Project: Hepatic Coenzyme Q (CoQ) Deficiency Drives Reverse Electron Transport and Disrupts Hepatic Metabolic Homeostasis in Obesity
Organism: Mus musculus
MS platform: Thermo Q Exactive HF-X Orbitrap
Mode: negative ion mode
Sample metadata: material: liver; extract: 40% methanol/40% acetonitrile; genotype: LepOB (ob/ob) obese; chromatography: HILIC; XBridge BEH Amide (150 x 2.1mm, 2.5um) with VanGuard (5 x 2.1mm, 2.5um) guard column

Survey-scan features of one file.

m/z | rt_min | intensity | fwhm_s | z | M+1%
181.917 | 18.63 | 2.5e4 | 39 | - | -
148.950 | 18.65 | 1.4e4 | 79 | - | -
194.940 | 18.68 | 1.4e5 | 32 | - | -
238.878 | 18.68 | 9.7e4 | 88 | - | -
204.971 | 18.68 | 8.7e4 | 6 | - | -
96.985 | 18.68 | 6.1e4 | 70 | - | -
212.835 | 18.68 | 2.6e4 | 130 | - | -
325.184 | 18.68 | 1.5e4 | 106 | - | -
358.881 | 18.68 | 1.3e4 | 48 | - | -
293.176 | 18.70 | 5.3e4 | 161 | - | -
121.014 | 18.70 | 3.9e4 | 123 | - | -
300.904 | 18.70 | 2.6e4 | 59 | - | -
108.082 | 18.70 | 1.5e4 | 112 | - | -
218.976 | 18.77 | 2.6e4 | 62 | - | -
180.943 | 18.77 | 2.5e4 | 14 | - | -
94.947 | 18.77 | 1.5e4 | 19 | - | -
265.148 | 18.77 | 1.2e4 | 66 | - | -
195.940 | 18.80 | 1.5e4 | 78 | - | -
125.900 | 18.84 | 1.2e5 | 71 | - | -
122.968 | 18.84 | 4.4e4 | 94 | - | -
94.998 | 18.84 | 3.4e4 | 11 | - | -
205.160 | 18.84 | 2.7e4 | 172 | - | -
166.958 | 18.84 | 2.0e4 | 76 | - | -
173.000 | 18.84 | 1.5e4 | 85 | - | -
136.970 | 18.84 | 1.3e4 | 87 | - | -
156.955 | 18.87 | 1.4e5 | 105 | - | -
159.010 | 18.87 | 1.1e5 | 102 | 1 | 5
157.989 | 18.87 | 4.4e4 | 97 | - | -
180.992 | 18.87 | 4.2e4 | 93 | - | -
181.917 | 18.87 | 2.9e4 | 9 | - | -
204.913 | 18.87 | 2.7e4 | 122 | - | -
200.945 | 18.87 | 2.1e4 | 102 | - | -
95.031 | 18.87 | 2.1e4 | 14 | - | -
223.002 | 18.87 | 1.6e4 | 118 | - | -
94.066 | 18.87 | 1.6e4 | 120 | - | -
184.968 | 18.87 | 1.5e4 | 77 | - | -
194.877 | 18.87 | 1.3e4 | 48 | - | -
140.978 | 18.87 | 1.3e4 | 77 | - | -
227.794 | 18.89 | 1.9e4 | 66 | - | -
94.930 | 18.89 | 1.9e4 | 51 | - | -
105.955 | 18.91 | 1.3e5 | 102 | - | -
204.971 | 18.91 | 9.1e4 | 13 | - | -
240.876 | 18.91 | 2.4e4 | 76 | - | -
268.851 | 18.91 | 2.4e4 | 55 | - | -
360.821 | 18.91 | 2.1e4 | 51 | - | -
270.850 | 18.91 | 2.0e4 | 69 | - | -
116.900 | 18.94 | 1.4e5 | 85 | - | -
236.879 | 18.94 | 1.1e5 | 80 | - | -
225.796 | 18.94 | 7.7e4 | 63 | - | -
120.017 | 18.94 | 5.8e4 | 149 | - | -
81.046 | 18.94 | 3.8e4 | 125 | - | -
273.886 | 18.94 | 3.8e4 | 52 | - | -
94.964 | 18.94 | 3.4e4 | 14 | - | -
222.927 | 18.94 | 3.0e4 | 122 | - | -
212.800 | 18.94 | 2.8e4 | 52 | - | -
178.963 | 18.94 | 2.7e4 | 114 | - | -
334.778 | 18.94 | 1.8e4 | 44 | - | -
135.973 | 18.94 | 1.8e4 | 111 | - | -
182.922 | 18.94 | 1.7e4 | 23 | - | -
338.774 | 18.94 | 1.6e4 | 58 | - | -
227.879 | 18.94 | 1.3e4 | 59 | - | -
218.922 | 18.94 | 1.3e4 | 42 | - | -
139.979 | 18.96 | 2.0e4 | 63 | - | -
216.796 | 18.96 | 1.5e4 | 36 | - | -
244.906 | 18.98 | 1.6e4 | 130 | - | -
176.911 | 18.98 | 1.4e4 | 43 | - | -
204.971 | 19.01 | 8.3e4 | 9 | - | -
174.913 | 19.01 | 2.4e4 | 60 | - | -
94.965 | 19.01 | 2.3e4 | 13 | - | -
201.855 | 19.01 | 1.9e4 | 54 | - | -
159.887 | 19.03 | 3.6e4 | 53 | - | -
96.936 | 19.10 | 4.7e4 | 48 | - | -
94.998 | 19.10 | 2.7e4 | 14 | - | -
138.965 | 19.10 | 2.4e4 | 51 | - | -
98.934 | 19.10 | 2.2e4 | 51 | - | -
135.929 | 19.10 | 1.5e4 | 66 | - | -
181.917 | 19.13 | 3.3e4 | 7 | - | -
92.977 | 19.13 | 2.1e4 | 57 | - | -
203.854 | 19.13 | 1.4e4 | 49 | - | -
161.885 | 19.13 | 1.3e4 | 29 | - | -
221.801 | 19.15 | 1.4e5 | 70 | - | -
249.841 | 19.15 | 1.4e5 | 49 | - | -
135.093 | 19.15 | 1.1e5 | 132 | - | -
178.944 | 19.15 | 1.1e5 | 48 | - | -
116.899 | 19.15 | 1.0e5 | 84 | - | -
129.092 | 19.15 | 9.4e4 | 225 | - | -
182.955 | 19.15 | 7.6e4 | 44 | - | -
138.860 | 19.15 | 6.4e4 | 55 | - | -
136.967 | 19.15 | 5.2e4 | 51 | - | -
118.897 | 19.15 | 5.0e4 | 82 | - | -
156.944 | 19.15 | 3.6e4 | 17 | - | -
192.879 | 19.15 | 3.0e4 | 112 | - | -
238.757 | 19.15 | 3.0e4 | 33 | - | -
214.798 | 19.15 | 2.9e4 | 51 | - | -
336.776 | 19.15 | 2.6e4 | 49 | - | -
216.924 | 19.15 | 2.1e4 | 48 | - | -
330.663 | 19.15 | 2.0e4 | 32 | - | -
182.922 | 19.15 | 1.9e4 | 26 | - | -
332.660 | 19.15 | 1.9e4 | 27 | - | -
182.940 | 19.15 | 1.6e4 | 36 | - | -
94.957 | 19.15 | 1.6e4 | 54 | - | -
197.093 | 19.15 | 1.6e4 | 166 | - | -
144.067 | 19.15 | 1.3e4 | 142 | - | -
252.890 | 19.15 | 1.2e4 | 46 | - | -
246.963 | 19.17 | 1.7e4 | 93 | - | -
138.946 | 19.20 | 1.4e4 | 63 | - | -
112.923 | 19.23 | 7.6e4 | 18 | - | -
180.943 | 19.23 | 3.4e4 | 29 | - | -
94.998 | 19.23 | 2.5e4 | 17 | - | -
251.839 | 19.23 | 2.0e4 | 53 | - | -
272.891 | 19.23 | 1.3e4 | 39 | - | -
179.919 | 19.25 | 7.5e4 | 79 | - | -
94.964 | 19.25 | 2.1e4 | 19 | - | -
358.822 | 19.25 | 1.6e4 | 52 | - | -
94.947 | 19.25 | 1.3e4 | 51 | - | -
228.932 | 19.27 | 1.4e5 | 133 | - | -
204.971 | 19.30 | 8.7e4 | 18 | - | -
156.944 | 19.30 | 4.3e4 | 24 | - | -
182.922 | 19.35 | 1.3e4 | 32 | - | -
162.104 | 19.38 | 1.6e4 | 95 | - | -
180.943 | 19.40 | 2.7e4 | 15 | - | -
262.919 | 19.40 | 1.6e4 | 108 | - | -
180.840 | 19.40 | 1.4e4 | 9 | - | -
172.918 | 19.40 | 1.3e4 | 22 | - | -
169.877 | 19.40 | 1.3e4 | 9 | - | -
94.998 | 19.42 | 2.2e4 | 22 | - | -
156.944 | 19.47 | 4.8e4 | 10 | - | -
178.841 | 19.47 | 2.0e4 | 18 | - | -
95.031 | 19.47 | 1.4e4 | 17 | - | -
176.844 | 19.49 | 3.3e4 | 18 | - | -
178.843 | 19.49 | 3.3e4 | 18 | - | -
167.878 | 19.57 | 2.2e4 | 24 | - | -
334.897 | 19.57 | 2.2e4 | 99 | - | -
160.912 | 19.59 | 1.2e4 | 26 | - | -
169.878 | 19.62 | 1.9e4 | 24 | - | -
181.917 | 19.65 | 1.8e4 | 35 | - | -
156.943 | 19.67 | 5.9e4 | 15 | - | -
294.904 | 19.67 | 5.2e4 | 120 | - | -
148.907 | 19.67 | 2.8e4 | 64 | - | -
164.978 | 19.70 | 2.8e4 | 131 | - | -
168.949 | 19.73 | 3.7e4 | 185 | - | -
210.932 | 19.75 | 4.6e4 | 90 | - | -
148.907 | 19.75 | 3.4e4 | 22 | - | -
180.926 | 19.75 | 1.6e4 | 88 | - | -
94.998 | 19.80 | 2.0e4 | 14 | - | -
136.863 | 19.83 | 1.3e5 | 14 | - | -
268.925 | 19.83 | 1.3e4 | 126 | - | -
288.887 | 19.90 | 1.2e4 | 89 | - | -
222.915 | 19.92 | 8.5e4 | 128 | - | -
156.943 | 19.92 | 6.8e4 | 32 | - | -
190.931 | 19.92 | 3.4e4 | 107 | - | -
310.878 | 19.92 | 1.3e4 | 74 | - | -
94.998 | 19.95 | 1.6e4 | 22 | - | -
114.936 | 20.00 | 3.0e4 | 30 | - | -
136.863 | 20.08 | 1.1e5 | 7 | - | -
310.935 | 20.12 | 2.8e4 | 144 | - | -
148.907 | 20.12 | 2.1e4 | 9 | - | -
208.935 | 20.15 | 1.2e5 | 96 | - | -
156.943 | 20.15 | 6.0e4 | 21 | - | -
262.908 | 20.15 | 5.1e4 | 115 | - | -
155.947 | 20.15 | 4.6e4 | 41 | - | -
232.941 | 20.15 | 3.0e4 | 104 | - | -
256.903 | 20.15 | 2.2e4 | 99 | - | -
298.913 | 20.15 | 1.6e4 | 138 | - | -
78.919 | 20.25 | 1.3e4 | 102 | - | -
94.998 | 20.25 | 1.2e4 | 45 | - | -
126.905 | 20.27 | 3.2e4 | 51 | - | -
156.943 | 20.40 | 4.3e4 | 12 | - | -
78.967 | 20.40 | 1.8e4 | 36 | - | -
141.047 | 20.40 | 1.3e4 | 19 | - | -
148.907 | 20.42 | 2.6e4 | 17 | - | -
187.101 | 20.42 | 1.3e4 | 86 | - | -
126.905 | 20.52 | 3.0e4 | 50 | - | -
114.936 | 20.58 | 3.3e4 | 9 | - | -
140.987 | 20.63 | 1.2e4 | 9 | - | -
114.936 | 20.65 | 3.3e4 | 18 | - | -
238.946 | 20.65 | 2.5e4 | 69 | - | -
148.907 | 20.65 | 2.5e4 | 35 | - | -
198.954 | 20.73 | 1.1e5 | 95 | - | -
204.971 | 20.73 | 1.1e5 | 117 | - | -
264.926 | 20.73 | 7.1e4 | 106 | - | -
156.943 | 20.73 | 5.1e4 | 21 | - | -
304.918 | 20.75 | 6.7e4 | 92 | - | -
370.890 | 20.75 | 2.9e4 | 71 | - | -
328.879 | 20.75 | 2.8e4 | 111 | - | -
298.901 | 20.75 | 1.8e4 | 57 | - | -
386.921 | 20.75 | 1.8e4 | 61 | - | -
364.873 | 20.75 | 1.6e4 | 60 | - | -
256.891 | 20.75 | 1.6e4 | 72 | - | -
141.047 | 20.75 | 1.4e4 | 23 | - | -
394.851 | 20.75 | 1.3e4 | 75 | - | -
182.922 | 20.75 | 1.3e4 | 20 | - | -
181.917 | 20.85 | 1.5e4 | 53 | - | -
114.936 | 21.00 | 2.5e4 | 11 | - | -
181.917 | 21.15 | 2.1e4 | 14 | - | -
180.943 | 21.23 | 1.4e4 | 36 | - | -
155.874 | 21.28 | 1.2e5 | 140 | - | -
105.955 | 21.28 | 7.8e4 | 57 | - | -
140.987 | 21.33 | 1.7e4 | 23 | - | -
216.946 | 21.33 | 1.6e4 | 20 | - | -
181.917 | 21.35 | 2.4e4 | 8 | - | -
114.936 | 21.41 | 2.1e4 | 7 | - | -
126.905 | 21.43 | 2.2e4 | 7 | - | -
178.985 | 21.43 | 1.3e4 | 10 | - | -
181.917 | 21.50 | 3.3e4 | 10 | - | -
180.943 | 21.50 | 2.0e4 | 17 | - | -
114.936 | 21.52 | 2.2e4 | 19 | - | -
126.905 | 21.52 | 1.5e4 | 16 | - | -
180.942 | 21.60 | 2.1e4 | 14 | - | -
217.063 | 21.67 | 1.9e4 | 27 | - | -
141.048 | 21.72 | 2.3e4 | 27 | - | -
196.025 | 21.72 | 1.2e4 | 24 | - | -
216.946 | 21.79 | 2.3e4 | 25 | - | -
134.837 | 21.79 | 1.6e4 | 23 | - | -
158.911 | 21.81 | 1.0e5 | 23 | - | -
180.943 | 21.81 | 3.8e4 | 16 | - | -
126.905 | 21.81 | 1.3e4 | 7 | - | -
